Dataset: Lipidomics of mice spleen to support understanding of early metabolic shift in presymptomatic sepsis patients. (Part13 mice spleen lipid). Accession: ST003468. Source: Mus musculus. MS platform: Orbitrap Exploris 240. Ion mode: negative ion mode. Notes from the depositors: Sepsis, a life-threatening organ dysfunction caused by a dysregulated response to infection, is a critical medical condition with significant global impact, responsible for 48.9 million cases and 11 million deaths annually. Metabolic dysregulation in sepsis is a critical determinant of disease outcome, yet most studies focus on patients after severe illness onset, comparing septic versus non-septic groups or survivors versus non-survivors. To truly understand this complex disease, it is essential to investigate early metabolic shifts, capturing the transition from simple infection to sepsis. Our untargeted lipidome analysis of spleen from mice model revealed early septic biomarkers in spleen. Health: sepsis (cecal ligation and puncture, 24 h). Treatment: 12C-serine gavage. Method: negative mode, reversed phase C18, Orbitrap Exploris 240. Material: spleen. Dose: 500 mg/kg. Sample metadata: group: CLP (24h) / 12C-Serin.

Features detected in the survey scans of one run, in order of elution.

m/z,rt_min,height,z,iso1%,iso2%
368.889,13.47,1.5e5,-,-,-
310.931,13.48,3.2e5,-,-,-
819.631,13.48,1.6e5,-,-,-
238.932,13.48,1.4e5,-,-,-
607.328,13.48,1.4e5,-,-,-
1152.189,13.49,1.0e6,-,-,-
895.155,13.49,9.8e5,1,60,-
1090.060,13.49,9.7e5,1,101,-
1024.177,13.49,8.7e5,-,-,-
1112.116,13.49,8.3e5,1,55,31
1037.196,13.49,7.3e5,1,76,58
1111.118,13.49,7.3e5,-,-,-
1155.186,13.49,6.8e5,1,56,-
1206.099,13.49,4.4e5,1,102,-
1214.141,13.49,4.2e5,1,95,50
1056.091,13.49,3.0e5,1,87,70
973.191,13.49,2.9e5,-,-,-
1204.099,13.49,2.7e5,1,90,-
1125.176,13.49,2.6e5,1,91,89
1243.075,13.49,2.4e5,-,-,-
1186.179,13.49,2.3e5,-,-,-
624.556,13.49,2.0e5,-,-,-
844.644,13.49,1.7e5,-,-,-
384.935,13.49,1.3e5,-,-,-
242.943,13.50,5.6e5,-,-,-
1101.176,13.50,3.9e5,1,71,40
1217.134,13.50,2.7e5,1,105,-
1055.090,13.50,2.5e5,-,-,-
1116.138,13.50,2.0e5,-,-,-
1241.077,13.50,1.6e5,-,-,-
894.660,13.51,2.2e5,-,-,-
1041.195,13.51,2.1e5,-,-,-
702.544,13.51,1.8e5,-,-,-
1266.229,13.52,3.1e5,1,93,-
868.643,13.52,2.7e5,-,-,-
1042.121,13.53,8.7e5,1,70,-
1032.092,13.53,7.1e5,1,70,65
1040.122,13.53,6.9e5,1,104,-
833.189,13.53,5.7e5,1,78,58
235.926,13.53,4.6e5,-,-,-
1031.093,13.53,4.2e5,-,-,-
595.121,13.54,5.1e5,-,-,-
964.211,13.54,4.4e5,-,-,-
1211.157,13.54,1.5e5,-,-,-
339.200,13.55,2.4e5,-,-,-
796.547,13.55,2.3e5,-,-,-
840.657,13.55,2.3e5,-,-,-
1279.101,13.55,2.0e5,-,-,-
226.966,13.55,1.6e5,-,-,-
1110.117,13.56,1.1e6,-,-,-
1130.174,13.56,1.0e6,-,-,-
1118.143,13.56,9.5e5,1,102,-
1128.175,13.56,8.5e5,1,83,-
1109.122,13.56,3.8e5,-,-,-
248.961,13.56,3.3e5,-,-,-
491.359,13.56,2.2e5,-,-,-
1007.166,13.57,5.2e5,-,-,-
949.163,13.57,4.4e5,1,87,-
921.149,13.58,4.9e5,-,-,-
1071.167,13.58,4.3e5,1,105,-
923.150,13.58,3.6e5,-,-,-
1275.207,13.60,1.0e6,-,-,-
1266.168,13.60,9.5e5,-,-,-
804.590,13.60,8.2e5,1,57,-
1016.724,13.60,6.7e5,1,60,-
1073.166,13.60,5.7e5,-,-,-
874.665,13.60,4.9e5,-,-,-
1055.619,13.60,4.7e5,-,-,-
1224.184,13.60,4.2e5,-,-,-
983.619,13.60,3.2e5,-,-,-
847.646,13.61,1.0e6,1,62,52
201.071,13.61,7.4e5,-,-,-
987.633,13.61,7.2e5,1,63,-
915.632,13.61,4.4e5,1,63,-
1285.282,13.61,4.2e5,-,-,-
846.562,13.61,4.2e5,-,-,-
1221.180,13.61,3.9e5,-,-,-
1223.181,13.61,2.7e5,-,-,-
203.074,13.62,9.1e5,-,-,-
878.216,13.62,8.6e5,-,-,-
877.214,13.62,6.9e5,-,-,-
1287.276,13.62,5.4e5,-,-,-
227.495,13.62,4.1e5,-,-,-
1061.638,13.62,4.0e5,1,78,-
1176.109,13.62,3.7e5,-,-,-
909.637,13.62,3.3e5,-,-,-
1325.194,13.62,3.1e5,1,94,103
899.646,13.63,7.4e5,1,66,-
1123.607,13.63,3.8e5,-,-,-
942.647,13.63,3.8e5,-,-,-
937.111,13.63,3.3e5,-,-,-
1010.634,13.63,2.6e5,2,168,-
1276.206,13.64,6.7e5,-,-,-
861.183,13.64,6.4e5,-,-,-
862.184,13.64,5.9e5,1,79,50
595.121,13.64,5.8e5,-,-,-
860.637,13.64,3.7e5,1,65,-
935.111,13.64,2.9e5,1,92,-
1097.200,13.65,9.1e5,1,96,-
594.123,13.65,6.6e5,-,-,-
